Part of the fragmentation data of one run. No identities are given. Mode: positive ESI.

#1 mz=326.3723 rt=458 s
Weak (0-15%): [121.054 134.989 135.107 171.070 176.883 178.064 184.000 184.116 184.188 185.194 187.216 190.949 196.982 197.085 198.954 207.759]
Strong (15-100%): [186.211 326.371]

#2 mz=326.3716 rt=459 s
Weak (0-15%): [97.020 98.967 137.060 148.945 160.995 178.085 184.194 185.200 186.182 187.038 187.098 187.215 200.069 205.222 226.227 231.276 236.943 249.103 268.252 276.781 282.138 283.304 284.282]
Strong (15-100%): [186.210 326.373]

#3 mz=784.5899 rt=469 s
Weak (0-15%): [100.951 133.984 151.996 162.031 176.054 187.070 216.892 329.678 334.965 365.164 366.148 377.946 381.355 399.926 404.943 407.893 411.986 415.853 441.078 483.246 486.040 532.363 545.106 554.283 557.362 603.532]
Strong (15-100%): [184.062 185.067]

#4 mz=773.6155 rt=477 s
Weak (0-15%): [173.876 247.730 258.809 271.311 294.318 302.820 307.309 309.215 347.013 355.016 357.888 362.941 364.860 386.262 393.816 442.023 477.176 483.266 488.709 541.195 651.240 679.394 681.193 716.515 732.363 732.503 770.602]
Strong (15-100%): [184.063]

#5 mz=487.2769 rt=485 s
Weak (0-15%): [94.054 97.083 98.967 127.133 132.932 134.007 149.983 194.993 195.990 263.009 265.238 288.704 292.176 303.117 438.215 441.237 453.197]
Strong (15-100%): [56.915 95.067 148.983 184.037 223.032 238.104 339.284 340.287 351.284 379.271 487.274]

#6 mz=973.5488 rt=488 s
Weak (0-15%): [167.027 176.048 199.173 201.037 209.065 229.128 270.967 339.278 346.983 369.328 447.281 506.369 511.367 594.265 612.591 615.147 630.605 631.632 635.203 676.025 766.223 796.590 810.639 853.197 904.461 913.037]
Strong (15-100%): [509.258 510.266]

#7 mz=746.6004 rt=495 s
Weak (0-15%): [158.949 185.066 185.093 216.908 259.100 265.255 308.285 312.962 323.209 360.257 429.944 450.109 453.849 462.713 483.300 517.198 558.992 577.510 603.559 605.482 605.582 607.935 615.359 629.149 682.609 720.068]
Strong (15-100%): [184.062 605.542]

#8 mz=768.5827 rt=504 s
Weak (0-15%): [73.951 84.949 109.085 124.979 140.055 155.132 160.033 162.047 185.085 195.000 204.087 221.998 265.922 279.064 308.292 333.849 360.891 411.301 425.118 455.142 460.902 538.323 564.337 577.505 607.514 711.514]
Strong (15-100%): [184.063 768.588]

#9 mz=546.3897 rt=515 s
Weak (0-15%): [91.034 94.049 98.079 98.965 110.090 120.070 137.122 140.131 149.083 154.996 162.036 171.181 172.997 184.059 217.114 250.246 262.234 273.256 291.276 320.331 393.385 472.355]
Strong (15-100%): [119.072 374.375 375.378 392.385 528.379 546.391]

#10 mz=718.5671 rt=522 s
Weak (0-15%): [96.905 98.967 124.985 137.120 153.147 155.137 184.098 185.067 186.060 210.978 216.907 256.811 299.253 303.979 323.116 336.841 377.305 391.177 441.158 445.230 469.266 490.164 507.296 533.064 576.524 603.615 606.559]
Strong (15-100%): [184.062]

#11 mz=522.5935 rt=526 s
Weak (0-15%): [97.083 98.967 107.067 134.002 154.081 155.003 182.976 225.155 251.881 270.307 308.090 337.111 341.285 356.933 368.361 379.230 426.086 460.744]
Strong (15-100%): [124.984 139.102 139.858 176.051 184.068 197.951 207.106 339.283 501.087 522.591]

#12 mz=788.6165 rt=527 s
Weak (0-15%): [86.075 185.069 242.037 265.250 334.823 339.291 346.953 349.205 352.279 354.298 360.933 421.216 446.275 448.398 475.332 483.860 484.154 581.248 603.520 604.573 605.439 607.581 667.487 725.558 726.547]
Strong (15-100%): [184.062 605.549 606.550]

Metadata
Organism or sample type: Homo sapiens
Instrument: maXis
Study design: Cross-sectional and some longitudinal sputum samples from adult patients were profiled by untargeted LC-MS/MS to relate sputum metabolome to disease severity and microbiome. Samples were extracted with ethyl acetate/methanol and with ethanol.
Method: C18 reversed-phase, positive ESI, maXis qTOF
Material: sputum
Dataset: Cross Sectional CF Sputum Samples
